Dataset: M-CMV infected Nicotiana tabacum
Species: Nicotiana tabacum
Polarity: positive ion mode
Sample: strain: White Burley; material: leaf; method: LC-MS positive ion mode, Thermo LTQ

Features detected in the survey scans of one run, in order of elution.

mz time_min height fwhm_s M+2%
398.2 2.84 4.9e4 2 -
303.5 2.84 2.5e4 5 -
318.2 2.84 2.4e4 2 -
369.5 2.84 1.9e4 6 -
235.2 2.84 1.8e4 6 -
448.2 2.84 1.7e4 3 -
314.1 2.84 1.6e4 11 -
453.3 2.84 1.5e4 5 -
258.2 2.84 1.5e4 5 -
252.1 2.85 6.2e4 2 -
340.3 2.85 4.6e4 2 -
257.2 2.85 4.1e4 2 -
360.1 2.85 3.0e4 2 -
341.4 2.85 1.9e4 2 -
236.1 2.85 1.7e4 15 -
469.2 2.85 1.6e4 2 -
403.1 2.85 1.6e4 3 -
298.2 2.85 1.6e4 3 -
311.3 2.85 1.5e4 6 -
456.2 2.86 2.4e4 2 -
488.1 2.87 5.8e4 2 -
188.0 2.87 5.2e4 3 -
493.3 2.87 2.2e4 2 -
337.3 2.87 5.6e4 2 -
359.2 2.87 2.3e4 2 -
487.3 2.87 1.8e4 5 -
362.3 2.87 1.5e4 3 -
355.3 2.88 3.6e4 2 -
361.2 2.88 3.4e4 2 -
286.3 2.88 2.4e4 4 -
179.2 2.88 2.2e4 8 -
558.1 2.88 1.8e4 3 -
557.5 2.88 1.4e4 4 -
389.4 2.89 4.4e4 2 -
505.3 2.89 1.6e4 4 -
391.3 2.89 6.9e4 5 -
553.2 2.89 3.7e4 2 -
523.1 2.89 3.5e4 3 -
395.3 2.89 3.4e4 2 -
373.3 2.89 2.4e4 2 -
